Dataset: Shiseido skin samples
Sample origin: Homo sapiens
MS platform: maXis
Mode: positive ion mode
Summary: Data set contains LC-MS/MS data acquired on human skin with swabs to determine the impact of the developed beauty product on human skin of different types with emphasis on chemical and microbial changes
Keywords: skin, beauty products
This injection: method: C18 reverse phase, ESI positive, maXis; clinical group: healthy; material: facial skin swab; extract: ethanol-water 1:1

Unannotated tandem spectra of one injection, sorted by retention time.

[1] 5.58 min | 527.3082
Mass;Relative
525.318;100
524.818;50
524.313;37
512.311;39
508.184;38
498.584;38
423.713;40
388.333;33
340.724;38
267.172;33
260.163;38
202.132;33
165.102;34
103.074;60

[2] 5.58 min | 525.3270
Mass;Relative
523.651;28
523.325;47
492.064;36
438.248;28
431.424;38
426.853;29
350.415;29
341.891;35
304.886;40
251.175;29
249.168;28
151.083;44
147.104;30
103.074;100

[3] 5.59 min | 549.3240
Mass;Relative
546.862;100
509.004;44
460.262;49
442.979;46
431.997;44
393.231;53
321.929;56
315.155;52
260.171;47
222.154;58
199.092;58
175.141;48
90.060;59
89.074;51

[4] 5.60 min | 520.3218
Mass;Relative
508.033;15
507.500;37
498.504;11
452.713;13
451.954;12
448.191;13
446.884;14
397.149;11
305.345;13
283.171;11
185.070;18
184.070;100
103.076;31
89.059;15

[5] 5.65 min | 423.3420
Mass;Relative
391.977;3
385.258;2
356.812;3
351.177;3
339.893;2
337.329;3
326.191;4
323.851;3
322.305;3
321.301;19
320.294;100
296.825;3
233.224;3
175.149;3

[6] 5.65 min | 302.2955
Mass;Relative
287.763;34
285.963;17
285.295;64
284.300;100
282.284;35
266.719;30
266.290;52
253.915;93
231.926;56
204.788;11
185.047;44

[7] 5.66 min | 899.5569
Mass;Relative
897.462;52
895.636;55
870.779;49
744.709;62
718.300;52
586.748;61
583.877;55
420.407;100
329.212;72
326.875;51
243.148;55
177.113;59
111.040;50
89.058;50

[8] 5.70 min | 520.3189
Mass;Relative
507.993;19
507.504;33
498.489;40
460.845;14
431.278;14
424.280;22
337.269;16
319.370;14
273.203;16
215.152;14
184.071;100
157.120;22
104.107;50
95.010;20

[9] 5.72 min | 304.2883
Mass;Relative
302.317;13
292.909;13
267.196;8
245.071;13
241.091;13
213.239;7
212.237;100
203.102;12
182.014;8
127.112;14
93.065;14
92.055;10
91.051;17
83.086;7

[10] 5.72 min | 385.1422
Mass;Relative
368.152;29
367.149;100
349.134;26
306.208;10
305.198;37
299.270;11
288.191;16
287.190;56
279.186;11
269.177;12
261.170;19
243.161;38
225.149;27
223.135;10

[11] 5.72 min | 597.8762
Mass;Relative
596.294;42
543.398;41
455.286;41
270.151;49
209.154;46
205.149;51
161.116;64
147.109;53
147.079;45
145.085;46
133.083;51
131.073;40
117.089;100
103.072;70

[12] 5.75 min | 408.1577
Mass;Relative
406.226;9
386.151;10
385.159;53
369.284;8
368.355;9
368.159;14
367.147;100
349.140;22
305.198;19
303.161;22
288.183;11
287.185;14
263.080;14
241.150;9
